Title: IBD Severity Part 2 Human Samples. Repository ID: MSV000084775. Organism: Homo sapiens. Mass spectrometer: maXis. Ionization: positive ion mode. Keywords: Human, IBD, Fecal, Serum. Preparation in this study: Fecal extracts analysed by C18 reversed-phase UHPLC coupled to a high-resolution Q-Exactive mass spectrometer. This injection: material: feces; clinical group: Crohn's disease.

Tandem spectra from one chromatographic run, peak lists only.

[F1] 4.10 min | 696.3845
+++ [> 40 %]: 133.0859	89.0586
++ [10–40 %]: 694.4648	688.8876	688.3785	595.3287	587.3627	481.2652	463.2635	442.2490	419.2323	393.2037	375.2006	305.1603	283.1762	261.1314	221.1362	199.0955	184.1053	177.1118	131.0721

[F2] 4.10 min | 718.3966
+++ [> 40 %]: 177.1124	133.0881	89.0605
++ [10–40 %]: 710.9109	661.5872	537.8328	416.1252	415.2549	331.1767	305.1592	243.1210	217.1063	73.0278

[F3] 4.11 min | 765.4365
+++ [> 40 %]: 762.9213	762.4031	133.0868
++ [10–40 %]: 763.9065	763.2042	762.4611	701.6534	684.0377	644.0112	620.7792

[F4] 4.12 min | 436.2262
+++ [> 40 %]: 297.1860
++ [10–40 %]: 315.1968	298.1935	280.1805	279.1739	251.1807	239.1460	147.0813	145.0650	135.0809	131.0489
+ [≤ 10 %]: 241.1555	185.1325	181.1025	169.1015	161.0951	157.1015	157.0673	133.0664	121.0639	119.0892	95.0500

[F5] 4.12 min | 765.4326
+++ [> 40 %]: 762.9044	762.4106	734.6526	644.0244	133.0872

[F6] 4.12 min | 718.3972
+++ [> 40 %]: 133.0869	89.0618
++ [10–40 %]: 654.7898	646.5657	609.6760	584.8204	551.3142	419.2354	263.1481	144.0785	137.0602	131.0703	102.0666

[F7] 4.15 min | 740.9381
+++ [> 40 %]: 226.9479	221.1379	177.1097	133.0871
++ [10–40 %]: 677.3709	645.0083	622.0181	621.9684	595.3385	459.2603	313.1645	305.1549	70.0677

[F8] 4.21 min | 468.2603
+++ [> 40 %]: 344.1732
++ [10–40 %]: 345.1774	343.1642	285.1599	271.1452
+ [≤ 10 %]: 466.2276	346.1901	287.1655	286.1649	284.1542	283.1456	269.1295	249.0557	231.0525	212.1346	121.0895

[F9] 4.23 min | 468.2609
+++ [> 40 %]: 344.1738	285.1633
++ [10–40 %]: 345.1779	343.1675	225.1325	110.0722
+ [≤ 10 %]: 376.1811	373.4604	327.9706	270.1353	259.0449	237.9207	139.1289	123.0416

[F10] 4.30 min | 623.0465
+++ [> 40 %]: 540.0055
++ [10–40 %]: 558.0178	541.0109	477.9894	475.9929	455.9885	415.9722	413.9739	393.9717	331.9518
+ [≤ 10 %]: 559.0242	457.9828	353.9584	351.9618

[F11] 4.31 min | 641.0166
+++ [> 40 %]: 602.0322
++ [10–40 %]: 622.0457	575.9331

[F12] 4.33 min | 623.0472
+++ [> 40 %]: 540.0064
++ [10–40 %]: 558.0147	477.9893	475.9945	455.9878	393.9710
+ [≤ 10 %]: 541.0132	478.9876	457.9854	415.9734	413.9809	373.9646	351.9613	331.9537	290.9278	289.9449

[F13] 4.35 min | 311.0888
+++ [> 40 %]: 156.0776	108.0451
++ [10–40 %]: 173.0566	156.0111	154.0616	141.0549	92.0498	85.0291
+ [≤ 10 %]: 311.0850	230.0829	218.0269	155.0649	144.1018	127.0525	124.0504	110.0614	109.0476	99.0571	93.0568	80.0506	67.0303	65.0394

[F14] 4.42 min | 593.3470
+++ [> 40 %]: 344.1725	343.1675
++ [10–40 %]: 591.3182	469.2503	468.2497	345.1748
+ [≤ 10 %]: 576.3232	499.1873	470.2523	467.2426	466.2353	464.2166	450.2287	447.0445	421.1696	377.1813	366.1370	346.1774	330.1552	301.1079	296.0496	288.3015

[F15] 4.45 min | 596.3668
+++ [> 40 %]: 470.2661	345.1794
++ [10–40 %]: 471.2661	346.1860	344.1698	343.1646
+ [≤ 10 %]: 594.3311	593.3239	472.2674	469.2608	468.2429	467.2332	347.1822	303.1662	180.1020	166.0854	126.0924

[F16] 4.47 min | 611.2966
+++ [> 40 %]: 365.1485
++ [10–40 %]: 488.2130	366.1488	343.1677
+ [≤ 10 %]: 590.2949	492.2242	491.2399	490.2297	489.2153	422.1472	367.1584	325.1421	321.1590	313.1565	311.1296

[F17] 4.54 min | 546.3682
+++ [> 40 %]: 156.0771
++ [10–40 %]: 529.3440	528.3452	510.3339	493.3333	492.3186	481.2548	337.2533	110.0717
+ [≤ 10 %]: 511.3416	494.3304	494.0027	464.3224	449.6979	446.3103	356.2703	319.2448	250.9436	229.1570	209.1361	157.0770	143.0853

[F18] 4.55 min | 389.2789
+++ [> 40 %]: 355.2635	337.2503	159.1174	145.1015	133.1010	119.0880
++ [10–40 %]: 229.1601	225.1668	213.1623	211.1481	207.1382	185.1322	175.1489	173.1323	171.1185	161.1338	147.1163	135.1162	121.1021	107.0858	105.0704	93.0710

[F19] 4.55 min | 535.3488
+++ [> 40 %]: 483.2614	465.2522	447.2415	429.2313	411.2221
++ [10–40 %]: 511.2570	501.3695	484.2689	483.3570	466.2565	448.2460	430.2335	393.2098	337.2537
+ [≤ 10 %]: 519.3765	512.2661	493.2477	484.3601	481.2480	412.2250	147.1118	129.1008

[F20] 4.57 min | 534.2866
+++ [> 40 %]: 483.2632	465.2535	447.2429	429.2321	411.2220
++ [10–40 %]: 511.2584	484.2644	483.3636	466.2552	448.2472	430.2351	412.2296	393.2125
+ [≤ 10 %]: 512.2623	501.3753	493.2472	467.2529	449.2531	431.2417	337.2539	147.1134	130.0876

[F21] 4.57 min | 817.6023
+++ [> 40 %]: 373.2747	355.2633
++ [10–40 %]: 374.2794	356.2692	337.2538
+ [≤ 10 %]: 392.2834	391.2846	375.2791	338.2558	319.2455	259.1714	247.1718	245.1532

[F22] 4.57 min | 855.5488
+++ [> 40 %]: 839.5392	838.5278	837.5251	483.2711	470.1445	465.2390	453.2549	429.2264

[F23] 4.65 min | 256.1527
+++ [> 40 %]: 162.1132	85.0287
++ [10–40 %]: 231.1321	176.9403	163.1167	158.9303	145.1012	144.1031	131.0863	119.0855	117.0698	107.0491	105.0692	103.0406	95.0864	93.0709	91.0546	79.0554	60.0811
+ [≤ 10 %]: 214.9246	81.0703	77.0393

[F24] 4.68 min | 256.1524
+++ [> 40 %]: 162.1151	85.0287
++ [10–40 %]: 158.9285	145.1023	144.1036	131.0846	119.0856	117.0689	107.0857	107.0497	105.0703	103.0392	93.0703	91.0547	79.0556
+ [≤ 10 %]: 133.1017	121.0656	102.0924	84.9596	84.0821	81.0694	81.0321

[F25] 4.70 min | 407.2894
+++ [> 40 %]: 353.2487	335.2372	307.2420	243.1375	213.1646	197.1325
++ [10–40 %]: 354.2493	308.2463	214.1669	211.1502	199.1494	185.1315	183.1173	161.1326	159.1165	157.1011	145.0997	133.1021	131.0856	119.0867	109.1018	107.0856

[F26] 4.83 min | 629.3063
+++ [> 40 %]: 355.2629
++ [10–40 %]: 483.2632	465.2502	447.2420	429.2314	373.2729	356.2659
+ [≤ 10 %]: 466.2614	448.2491	430.2319	411.2180	374.2753	337.2556	329.1532	213.1642	207.1364	159.1153	131.0854

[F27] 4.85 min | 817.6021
+++ [> 40 %]: 373.2742	355.2636
++ [10–40 %]: 374.2778	356.2668
+ [≤ 10 %]: 392.2868	391.2844	375.2804	357.2698	337.2535

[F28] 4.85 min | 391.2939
+++ [> 40 %]: 355.2635
++ [10–40 %]: 356.2672	337.2528	319.2425	241.1960	213.1649	207.1375	199.1484	185.1327	173.1326	161.1334	159.1173	147.1179	145.1022	133.1019	131.0865	121.1020	119.0860	109.1019	107.0860	105.0706	95.0857

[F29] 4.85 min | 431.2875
+++ [> 40 %]: 429.2311	411.2208	355.2658
++ [10–40 %]: 412.2241	394.2155	393.2089	356.2657	319.2401	161.1325	145.1010	133.1007
+ [≤ 10 %]: 395.2191	374.2749	337.2510	199.1454	187.1490	175.1499	159.1181	157.1020	147.1153	107.0865	105.0711

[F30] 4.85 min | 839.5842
+++ [> 40 %]: 431.2770
++ [10–40 %]: 449.2877	432.2804	355.2640
+ [≤ 10 %]: 837.5173	632.9133	632.4128	450.2917	433.2838	429.2625	374.2759	373.2745	356.2661

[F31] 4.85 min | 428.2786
+++ [> 40 %]: 355.2635
++ [10–40 %]: 411.2198	373.2762	356.2661	337.2508
+ [≤ 10 %]: 410.2527	374.2767	357.2748	338.2540	319.2387	273.1857	261.1884	259.1693	241.1965	215.1790	213.1649	181.1222	167.1039	161.1336	159.1168	147.1170	81.0724

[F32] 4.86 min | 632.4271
+++ [> 40 %]: 355.2639
++ [10–40 %]: 374.2775	373.2740	356.2668
+ [≤ 10 %]: 624.3971	623.9123	623.4170	614.9018	614.4020	483.2673	465.2530	447.2464	428.7660	428.2670	419.2648	410.2569	357.2711	337.2520

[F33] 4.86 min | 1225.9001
+++ [> 40 %]: 818.5834	817.5850	391.2837	373.2744
++ [10–40 %]: 819.5911	800.5759	799.5739	392.2885	374.2789	355.2648
+ [≤ 10 %]: 820.5927	818.5208	801.5805	782.5600	781.5617	763.5463	375.2747	356.2657

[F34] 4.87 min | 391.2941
+++ [> 40 %]: 355.2632
++ [10–40 %]: 356.2658	337.2528	213.1641	199.1468	187.1481	185.1351	175.1122	173.1335	171.1178	161.1322	159.1170	147.1170	145.1007	143.0850	133.1016	131.0848	121.1015	119.0851	107.0855	105.0699	95.0856

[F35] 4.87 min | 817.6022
+++ [> 40 %]: 373.2741	355.2640
++ [10–40 %]: 391.2823	374.2766	356.2674
+ [≤ 10 %]: 407.2793	392.2886	389.2673	371.2663	357.2669	337.2538	245.1524	213.1616

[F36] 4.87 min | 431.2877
+++ [> 40 %]: 429.2580	411.2191	356.2746
++ [10–40 %]: 393.2021	355.2667	227.1476	175.1484	145.0993	107.0842

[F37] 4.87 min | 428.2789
+++ [> 40 %]: 355.2627
++ [10–40 %]: 393.2131	356.2662	337.2536	319.2462	214.9170	213.1634	199.1450	189.0122
+ [≤ 10 %]: 360.0485	351.0666	247.1666	112.9957

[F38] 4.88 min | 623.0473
+++ [> 40 %]: 540.0070
++ [10–40 %]: 558.0192	477.9887	475.9938	455.9871	415.9738	393.9703
+ [≤ 10 %]: 541.0132	478.9856	457.9843	413.9765	395.9670	331.9546

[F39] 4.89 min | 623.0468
+++ [> 40 %]: 540.0068
++ [10–40 %]: 558.0167	541.0099	477.9892	475.9954	455.9895	415.9733	413.9773	393.9709
+ [≤ 10 %]: 457.9896	351.9585	331.9532	289.9442

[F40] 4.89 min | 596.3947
+++ [> 40 %]: 204.0870	186.0759	138.0557	126.0578
++ [10–40 %]: 205.0901	168.0645	147.1197	144.0650
+ [≤ 10 %]: 594.3345	593.2961	529.2277	524.1010	515.1924	358.2834	357.2781	187.0812	163.1510	108.0438

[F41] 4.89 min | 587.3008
+++ [> 40 %]: 465.2255	464.2168
++ [10–40 %]: 569.3642	467.2357	466.2270	463.2038	447.2165	421.2379	406.2137	392.1967	348.2074	346.1906	343.1641	299.1339
+ [≤ 10 %]: 422.2374	411.2520	407.2138	404.1917	344.1785	333.1808	263.0770	156.0759

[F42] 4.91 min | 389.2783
+++ [> 40 %]: 371.2587	353.2478	335.2374	227.1435	199.1471	183.1167	159.1169	157.1008	145.1015	131.0871	119.0856	107.0862	105.0703	95.0863	93.0709
++ [10–40 %]: 259.1700	211.1486	209.1342	185.1333	123.0807	121.1014	121.0656

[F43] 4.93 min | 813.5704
+++ [> 40 %]: 389.2688	371.2590
++ [10–40 %]: 408.2846	407.2749	390.2755	373.2728	372.2614	353.2489
+ [≤ 10 %]: 811.1991	705.8099	662.7608	391.2694	374.2790	342.0208	277.0002

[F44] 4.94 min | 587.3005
+++ [> 40 %]: 463.2101	462.2036
++ [10–40 %]: 464.2151	419.2228	404.1980	390.1843	360.2086
+ [≤ 10 %]: 465.2187	445.2029	420.2237	405.2010	403.1904	392.1896	361.2115	347.1978	346.1933	344.1746	343.1585	331.1647	299.1358	297.1237	164.9159

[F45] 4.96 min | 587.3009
+++ [> 40 %]: 463.2089	462.2055
++ [10–40 %]: 464.2172	419.2154	404.1954	390.1815	361.2097	360.2095	346.1927	344.1720	343.1665
+ [≤ 10 %]: 465.2304	445.1999	418.2172	405.1996	403.1869	391.1787	385.1763	347.1956	331.1741	301.1541	180.1040

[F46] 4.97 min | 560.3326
+++ [> 40 %]: 542.3189	449.3332	413.2695	393.2094	225.9982	142.9394

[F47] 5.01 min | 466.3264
+++ [> 40 %]: 412.2841	337.2517	319.2418
++ [10–40 %]: 413.2896	338.2559	320.2489	293.2257	243.1759	241.1934	241.1583	227.1817	227.1424	225.1661	213.1653	211.1457	209.1324	199.1468	183.1168	158.0823	145.1034	133.1024	123.0821

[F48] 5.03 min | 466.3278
+++ [> 40 %]: 412.2842	337.2527	319.2444	227.1434	213.1639	209.1333	199.1480
++ [10–40 %]: 413.2873	338.2601	295.2463	211.1494	210.1345	200.1529	161.1321	159.1167	158.0826	157.1010	147.1187	145.1008	107.0878	93.0707	76.0410

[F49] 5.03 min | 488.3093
+++ [> 40 %]: 470.2900	414.2707	413.2653
++ [10–40 %]: 471.3006	431.2699	429.2284	311.1513	258.0844	227.1436	195.1183	178.8893

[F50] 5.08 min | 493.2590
+++ [> 40 %]: 483.2621	465.2535	447.2429	429.2297
++ [10–40 %]: 466.2519	448.2488	430.2338	411.2219	393.2110
+ [≤ 10 %]: 485.2683	484.2640	467.2519	453.2598	435.2517	433.2322	431.2311	417.2444	412.2234	347.9824	335.1606	227.2034	86.0989

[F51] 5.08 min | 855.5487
+++ [> 40 %]: 666.2348	483.2683	465.2595	449.2146	447.2407	445.1205	432.3166	414.3039	373.2749	355.2596

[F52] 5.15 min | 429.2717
+++ [> 40 %]: 427.2137	353.2503	335.2368
++ [10–40 %]: 410.2113	409.2066	371.2576	354.2508	336.2430	317.2290	235.1489	197.1354
+ [≤ 10 %]: 318.2294	269.1098	253.1594	239.1803	233.0891	223.1507	209.1344	185.1349	163.1113	143.0856	95.0877

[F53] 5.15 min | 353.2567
+++ [> 40 %]: 297.1866	245.1546	235.1495	225.1640	209.1331	196.1253	185.1333	183.1171	171.1168	169.1019	157.1017	145.1014	143.0858
++ [10–40 %]: 317.2276	271.1696	253.1600	227.1443	199.1489	197.1317	184.1243	170.1096	155.0849

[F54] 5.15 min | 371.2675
+++ [> 40 %]: 353.2490	335.2388	211.1486	197.1329	183.1164	157.1015	145.1008	143.0858	133.1019
++ [10–40 %]: 354.2520	317.2264	227.1448	225.1651	209.1343	199.1478	171.1171	169.1013	159.1171	147.1152	107.0864	105.0706	93.0696

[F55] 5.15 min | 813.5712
+++ [> 40 %]: 389.2694	371.2587	353.2483
++ [10–40 %]: 390.2714	372.2628	354.2523	335.2380	271.1705
+ [≤ 10 %]: 355.2578	336.2408	317.2290	272.1741	245.1550

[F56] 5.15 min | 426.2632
+++ [> 40 %]: 371.2577	353.2484	335.2366
++ [10–40 %]: 409.2065	408.2422	399.2374	372.2615	354.2524	336.2414	271.1694
+ [≤ 10 %]: 417.7489	417.2488	408.7446	399.7353	389.2674	355.2530	317.2285	297.1831	253.1614	245.1550	227.1444	211.1480

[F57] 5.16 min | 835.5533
+++ [> 40 %]: 429.2616
++ [10–40 %]: 447.2719	430.2655
+ [≤ 10 %]: 448.2753	431.2671	426.2530	353.2469

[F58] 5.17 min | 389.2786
+++ [> 40 %]: 353.2480	335.2373	317.2274	227.1427	225.1637	199.1485	197.1335	185.1333	183.1171	175.1122	171.1170	169.1015	159.1175	157.1017	145.1017	143.0861	133.1016	119.0859	107.0859	105.0702	95.0860
++ [10–40 %]: 209.1329

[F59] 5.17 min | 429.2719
+++ [> 40 %]: 427.2163	353.2484
++ [10–40 %]: 410.2072	409.2054	371.2586	354.2509	336.2413	335.2388	317.2246	225.1654	211.1496	209.1324	197.1334	143.0874
+ [≤ 10 %]: 391.2019	251.0958	185.1331	171.1176	163.1128	147.1190	135.1161	133.1008

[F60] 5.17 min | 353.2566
+++ [> 40 %]: 297.1856	235.1484	225.1653	209.1328	197.1324	196.1263	185.1326	183.1180	171.1171	170.1091	169.1007	157.1019	145.1021	143.0860
++ [10–40 %]: 317.2256	285.1859	253.1592	245.1537	211.1475	210.1401	199.1482	155.0859

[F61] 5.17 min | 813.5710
+++ [> 40 %]: 389.2693	371.2591	353.2479
++ [10–40 %]: 407.2803	390.2722	372.2608	354.2516	335.2379	271.1698
+ [≤ 10 %]: 408.2833	391.2753	355.2574	336.2414	317.2274	245.1540

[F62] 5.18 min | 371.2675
+++ [> 40 %]: 353.2470	335.2373	227.1444	211.1487	197.1322	169.1012	159.1165	157.1004	145.1008	143.0854	133.1012
++ [10–40 %]: 317.2324	311.2012	223.1485	209.1319	183.1177	175.1112	171.1176	131.0865	119.0856	105.0711	95.0866

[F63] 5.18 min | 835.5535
+++ [> 40 %]: 429.2615
++ [10–40 %]: 447.2710	430.2654
+ [≤ 10 %]: 629.3893	448.2759	431.2665
